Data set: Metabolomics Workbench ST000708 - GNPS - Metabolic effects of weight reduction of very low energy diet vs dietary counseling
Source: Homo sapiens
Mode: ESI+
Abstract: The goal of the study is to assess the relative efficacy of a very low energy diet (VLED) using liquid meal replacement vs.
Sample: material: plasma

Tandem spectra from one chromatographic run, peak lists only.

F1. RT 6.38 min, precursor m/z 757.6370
184.0729 : 100
185.0767 : 7

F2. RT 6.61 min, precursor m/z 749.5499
184.0734 : 8
364.2616 : 40
365.2654 : 35
385.2740 : 74
386.2767 : 100
509.2845 : 8
608.5132 : 41
731.5173 : 7
742.5767 : 4

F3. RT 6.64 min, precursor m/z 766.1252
184.0731 : 100
526.3306 : 3
625.5171 : 66

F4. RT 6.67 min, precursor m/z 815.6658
184.0725 : 30
185.0758 : 4
186.0788 : 3
632.4986 : 6
632.5380 : 2
755.5339 : 1
756.5020 : 25
756.5579 : 2
757.6227 : 8
782.5588 : 4
797.5505 : 2
797.6440 : 3
797.6656 : 1
810.5801 : 4
810.6237 : 3
812.9505 : 2
812.9944 : 3
815.6651 : 100

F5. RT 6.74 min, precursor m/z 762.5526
125.0003 : 5
184.0737 : 100
185.0764 : 50
186.0778 : 24
760.1613 : 12

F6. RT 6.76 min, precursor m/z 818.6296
184.0729 : 36
760.5830 : 100

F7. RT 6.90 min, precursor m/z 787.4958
86.0981 : 4
125.0000 : 9
184.0734 : 100
184.9624 : 4
185.0755 : 40
524.3683 : 3
525.3749 : 4
785.0906 : 20

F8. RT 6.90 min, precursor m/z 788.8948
124.9994 : 5
184.0732 : 100
185.0764 : 40
186.0777 : 16
786.0868 : 8

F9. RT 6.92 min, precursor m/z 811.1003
125.0001 : 3
184.0732 : 100
185.0760 : 10
809.0135 : 4

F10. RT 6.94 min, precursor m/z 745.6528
184.0730 : 39
603.5324 : 7
604.5370 : 100

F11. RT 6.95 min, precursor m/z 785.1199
124.9983 : 4
184.0731 : 100
185.0750 : 7
761.5858 : 6
782.5824 : 6

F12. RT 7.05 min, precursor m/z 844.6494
184.0727 : 11
786.6010 : 100
844.6396 : 35

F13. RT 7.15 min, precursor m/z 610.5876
59.0631 : 13
264.2643 : 1
283.2675 : 1
311.2590 : 2
311.2825 : 1
312.2615 : 5
313.2663 : 4
337.2712 : 2
337.2873 : 1
338.2715 : 3
339.2782 : 4
339.2942 : 2
534.5266 : 2
574.4898 : 2
575.4907 : 19
593.4961 : 7
608.6224 : 1
610.5852 : 100

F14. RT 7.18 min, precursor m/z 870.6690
184.0729 : 11
812.6134 : 100
870.6624 : 24

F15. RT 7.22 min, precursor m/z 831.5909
125.0009 : 1
184.0660 : 3
184.0755 : 7
184.0913 : 1
185.0811 : 1
506.3739 : 2
528.3626 : 2
629.5303 : 3
630.5243 : 1
648.5475 : 2
648.5737 : 2
772.4684 : 1
772.5198 : 7
772.6194 : 2
773.6232 : 2
788.5545 : 1
831.5985 : 100

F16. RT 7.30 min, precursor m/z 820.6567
184.0726 : 53
761.5340 : 8
762.6000 : 100
807.6286 : 3

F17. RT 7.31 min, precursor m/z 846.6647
184.0735 : 28
763.6058 : 11
788.6111 : 100

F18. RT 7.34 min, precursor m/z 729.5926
307.2997 : 5
308.3033 : 5
337.2720 : 96
338.2768 : 100
392.2899 : 54
393.2933 : 53
460.2824 : 4
461.2825 : 7
587.5369 : 3
588.5396 : 45
711.5568 : 8

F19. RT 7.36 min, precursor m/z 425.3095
86.0986 : 4
118.9247 : 5
162.9436 : 17
184.0671 : 2
222.0155 : 9
240.0392 : 5
262.2426 : 3
264.2708 : 6
416.3043 : 14
425.3105 : 100

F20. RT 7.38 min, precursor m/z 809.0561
184.0719 : 83
506.3581 : 19
579.5176 : 23
624.5786 : 22
625.5153 : 30
625.5659 : 93
650.5602 : 14
748.5402 : 20
748.5682 : 30
748.5917 : 16
749.4948 : 32
749.5440 : 32
749.5696 : 100
750.5095 : 15
750.5616 : 68
751.4980 : 31
784.5532 : 38
784.6184 : 19

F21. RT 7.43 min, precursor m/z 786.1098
184.0729 : 100

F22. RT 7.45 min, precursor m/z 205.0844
78.9527 : 23
84.9984 : 58
110.9508 : 27
122.9408 : 34
127.9556 : 29
131.0947 : 40
146.0775 : 31
149.0221 : 53
159.0887 : 44
163.0870 : 44
163.9689 : 100
170.1105 : 34
170.9635 : 45
176.0542 : 35
186.9854 : 36
186.9941 : 24
187.1383 : 47
205.0824 : 37

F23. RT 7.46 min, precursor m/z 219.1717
54.9892 : 7
98.9762 : 100
119.0847 : 3
145.1013 : 5
158.9959 : 14
159.0315 : 38
161.1000 : 4
188.1165 : 5
203.1424 : 22
219.1742 : 90

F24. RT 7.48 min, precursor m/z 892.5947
184.0672 : 2
627.5338 : 10
751.5262 : 9
807.6557 : 3
810.6007 : 67
832.5130 : 3
834.6051 : 3
834.6371 : 5
863.0952 : 4
892.6024 : 100

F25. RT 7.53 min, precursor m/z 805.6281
184.0720 : 100
414.2730 : 7
419.3069 : 7
598.6111 : 4
600.5008 : 6
621.4697 : 5
622.4941 : 7
622.6042 : 21
664.5630 : 5
746.4858 : 6
746.6080 : 23
773.5552 : 4
776.0953 : 10
795.6152 : 4
796.6396 : 8

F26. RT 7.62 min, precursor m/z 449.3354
59.0631 : 25
162.9447 : 16
222.0182 : 4
262.2479 : 7
410.3088 : 12
419.3105 : 100
419.3490 : 6
419.7951 : 4
419.8327 : 9
449.3400 : 43

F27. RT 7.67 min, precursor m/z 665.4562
328.0844 : 3
384.1448 : 8
385.1484 : 4
439.2015 : 5
440.2031 : 9
441.2087 : 16
495.2582 : 11
496.2680 : 42
497.2713 : 67
551.3132 : 6
552.3274 : 35
553.3317 : 78
608.3849 : 25
609.3976 : 100
630.5065 : 5
630.5690 : 3

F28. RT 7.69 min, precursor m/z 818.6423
184.0732 : 9
185.0757 : 2
186.0745 : 2
635.5108 : 2
635.6284 : 2
759.4953 : 2
759.5410 : 5
759.5817 : 1
759.6175 : 2
760.5826 : 16
783.6543 : 2
789.0880 : 1
800.6414 : 3
800.6842 : 2
801.6557 : 3
813.6640 : 5
816.0734 : 1
818.6301 : 100

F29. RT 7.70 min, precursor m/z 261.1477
54.9866 : 3
98.9749 : 100
99.9826 : 26
114.0654 : 6
140.0069 : 37
141.0087 : 16
141.0318 : 4
158.9938 : 6
159.0275 : 23
159.9967 : 12
177.0884 : 4
200.0611 : 11
201.0261 : 6
201.0574 : 18
219.0551 : 7
219.1250 : 11
226.1738 : 11

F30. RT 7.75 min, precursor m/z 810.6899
184.0721 : 20
626.5799 : 8
627.5864 : 55
750.5823 : 9
751.5780 : 100
792.6689 : 6
808.0665 : 4

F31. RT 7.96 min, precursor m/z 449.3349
59.0616 : 83
104.1076 : 5
419.3069 : 28
419.3469 : 15
420.3167 : 7
449.3414 : 100

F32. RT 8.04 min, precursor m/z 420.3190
86.0992 : 4
107.0568 : 8
118.9189 : 9
149.0280 : 13
150.0307 : 1
162.9448 : 18
187.1513 : 1
195.0856 : 2
222.0148 : 6
264.2686 : 6
312.9941 : 2
313.0070 : 16
325.0399 : 11
367.3269 : 5
367.3594 : 2
411.3131 : 13
420.3171 : 100

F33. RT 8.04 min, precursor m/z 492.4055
60.0842 : 4
102.1274 : 93
149.0207 : 7
149.0573 : 5
251.0499 : 7
363.1365 : 8
363.1721 : 100
419.2144 : 26
419.2338 : 49
419.3466 : 9
475.2634 : 6
475.3019 : 80
475.4089 : 23
475.4499 : 6
492.4050 : 82

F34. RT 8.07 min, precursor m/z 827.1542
184.0730 : 72
600.5872 : 3
643.5845 : 2
767.5707 : 5
767.5994 : 6
797.6109 : 7
797.6434 : 7
809.6423 : 3
827.1595 : 100

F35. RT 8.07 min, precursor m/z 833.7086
184.0732 : 15
185.0784 : 1
626.6318 : 1
650.5118 : 1
650.5856 : 2
650.6209 : 1
670.6622 : 1
773.4937 : 1
774.5280 : 1
774.5694 : 2
774.6097 : 2
774.6411 : 1
831.0215 : 1
833.7010 : 100

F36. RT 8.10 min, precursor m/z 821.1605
512.3500 : 2
600.6088 : 4
601.6107 : 2
618.6182 : 1
619.6027 : 2
619.6254 : 2
638.5563 : 1
762.5641 : 1
780.5537 : 1
780.5909 : 1
791.5884 : 1
791.6345 : 4
803.6962 : 2
818.0238 : 2
818.5108 : 2
818.5458 : 1
819.0399 : 1
821.1599 : 100

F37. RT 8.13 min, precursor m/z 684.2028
147.0640 : 1
207.0331 : 3
221.0836 : 4
223.0654 : 1
266.9960 : 3
281.0549 : 4
295.1062 : 1
341.0177 : 18
355.0680 : 9
400.9814 : 2
429.0860 : 27
445.1190 : 1
475.0028 : 1
684.2006 : 100

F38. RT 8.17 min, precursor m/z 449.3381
59.0630 : 42
350.3353 : 6
366.1793 : 2
366.2030 : 2
366.2746 : 2
410.3398 : 3
419.3082 : 7
419.3487 : 2
419.8117 : 2
420.3127 : 3
428.8204 : 2
449.3430 : 100

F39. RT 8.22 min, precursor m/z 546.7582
165.0605 : 21
203.1058 : 9
221.1188 : 26
259.1729 : 14
261.1513 : 11
276.1575 : 5
529.4510 : 100
529.4774 : 24

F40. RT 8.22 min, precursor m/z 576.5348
102.1270 : 1
133.0826 : 2
177.1110 : 2
253.1430 : 2
323.3029 : 2
409.3142 : 1
559.3803 : 12
576.5345 : 100

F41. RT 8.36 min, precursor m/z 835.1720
184.0734 : 1
392.3852 : 1
519.3635 : 1
614.6226 : 3
615.6298 : 2
632.6371 : 3
633.6384 : 3
652.5950 : 4
694.6221 : 1
776.5865 : 5
805.6384 : 6
806.1292 : 1
815.6953 : 1
832.5001 : 1
832.5801 : 1
833.0273 : 1
835.1738 : 100

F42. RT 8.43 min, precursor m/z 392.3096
71.0874 : 3
149.0230 : 100
150.0261 : 52
167.0337 : 12
168.0374 : 6
279.1590 : 3
280.1628 : 7

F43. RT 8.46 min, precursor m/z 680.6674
59.0628 : 11
369.3437 : 2
381.2985 : 4
383.3153 : 10
463.3744 : 5
491.4135 : 8
495.2695 : 6
519.4382 : 4
551.3294 : 2
551.3542 : 2
575.5035 : 3
604.6058 : 3
607.3893 : 8
622.6094 : 2
645.5658 : 2
662.6386 : 8
663.4548 : 29
680.6607 : 100

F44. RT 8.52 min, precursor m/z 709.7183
59.0718 : 2
88.1123 : 28
604.5764 : 19
709.7215 : 100

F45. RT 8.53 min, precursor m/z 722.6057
135.1173 : 4
147.1191 : 3
161.1313 : 3
175.1526 : 3
282.2793 : 12
283.2118 : 4
301.2167 : 4
319.2248 : 8
336.2494 : 3
369.3503 : 86
687.5695 : 16
704.5986 : 5
722.6013 : 100

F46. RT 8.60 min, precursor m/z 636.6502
264.2685 : 18
278.2838 : 24
296.2936 : 3
600.6047 : 10
618.6172 : 100

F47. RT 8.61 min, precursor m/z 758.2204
147.0659 : 2
184.0725 : 11
207.0314 : 2
221.0836 : 3
266.9927 : 1
281.0514 : 15
295.1018 : 1
326.9628 : 1
326.9802 : 1
341.0173 : 6
355.0688 : 4
355.0973 : 1
415.0362 : 4
429.0883 : 7
474.9972 : 1
503.1059 : 12
755.7940 : 1
758.2222 : 100

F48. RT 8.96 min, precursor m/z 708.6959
59.0626 : 7
313.2722 : 4
339.2872 : 4
409.3336 : 39
411.3488 : 100
435.3465 : 77
437.3610 : 12
437.3820 : 4
463.3784 : 12
491.4167 : 6
521.4559 : 11
547.4781 : 6
549.4926 : 28
575.5064 : 65
603.5394 : 27
673.5856 : 4
691.6851 : 4
708.6938 : 60

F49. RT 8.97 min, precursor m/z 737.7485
88.1130 : 26
178.9997 : 6
180.0018 : 5
431.2887 : 3
432.2820 : 11
465.3835 : 3
481.3329 : 3
549.4987 : 3
579.5458 : 13
632.6364 : 32
650.6441 : 8
677.5719 : 7
684.5485 : 7
702.5822 : 43
720.5037 : 4
720.5255 : 4
720.5823 : 4
737.7546 : 100

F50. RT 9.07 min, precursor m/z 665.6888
264.2686 : 9
265.2709 : 7
278.2846 : 10
279.2885 : 7
629.6431 : 10
647.6504 : 100

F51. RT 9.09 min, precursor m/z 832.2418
184.0714 : 3
207.0293 : 1
221.0816 : 3
266.9984 : 2
281.0531 : 6
341.0186 : 3
355.0705 : 18
415.0381 : 2
429.0847 : 3
503.1133 : 3
599.5120 : 1
649.5081 : 1
649.5675 : 1
772.5916 : 2
773.4926 : 3
773.5281 : 2
815.6937 : 1
832.2396 : 100

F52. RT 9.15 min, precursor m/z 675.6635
360.3516 : 19
640.6287 : 100
675.6652 : 15

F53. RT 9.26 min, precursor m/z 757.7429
83.0873 : 3
100.1120 : 23
184.0703 : 3
337.2425 : 31
338.2451 : 28
397.2958 : 3
398.3021 : 3
697.5914 : 79
757.7399 : 100

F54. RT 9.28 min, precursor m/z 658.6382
360.3505 : 13
640.6271 : 100
658.6440 : 12

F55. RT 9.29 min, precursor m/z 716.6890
59.0638 : 16
59.0726 : 3
88.1125 : 6
184.0822 : 2
575.4979 : 4
609.2483 : 4
609.2754 : 3
698.6559 : 1
716.6900 : 100

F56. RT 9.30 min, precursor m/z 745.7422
88.1134 : 23
184.0687 : 9
184.0806 : 5
383.3734 : 6
604.5195 : 10
604.5604 : 7
687.5604 : 100
710.6095 : 6
727.6340 : 7
745.7482 : 23

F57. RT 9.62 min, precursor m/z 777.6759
88.1134 : 3
477.3881 : 3
479.4062 : 3
480.4085 : 7
503.4132 : 10
504.4163 : 2
506.4278 : 2
510.4630 : 2
522.4599 : 4
550.4905 : 7
575.4990 : 2
575.5256 : 3
576.5146 : 18
759.7144 : 2
759.7382 : 8
759.7709 : 2
769.6274 : 5
777.6777 : 100

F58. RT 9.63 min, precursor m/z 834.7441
523.4709 : 100
547.4666 : 4
549.4867 : 7
551.4975 : 4
561.4538 : 7
575.5004 : 14
577.5195 : 13
589.4727 : 3
603.5336 : 8
817.6849 : 18

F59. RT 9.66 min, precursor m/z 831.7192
59.0630 : 59
184.0747 : 51
533.4528 : 40
534.5172 : 15
536.4818 : 7
573.4711 : 23
575.5077 : 23
578.5276 : 23
813.7846 : 36
814.6677 : 100
814.7036 : 41

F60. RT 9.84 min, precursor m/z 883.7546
59.0631 : 9
578.5090 : 10
578.5375 : 28
585.4837 : 17
586.4633 : 10
587.4940 : 12
588.5073 : 28
589.5168 : 27
597.4792 : 31
598.4882 : 23
599.5128 : 9
600.5044 : 20
601.5369 : 8
603.4909 : 10
603.5225 : 16
622.4901 : 10
798.6667 : 100
866.7010 : 41
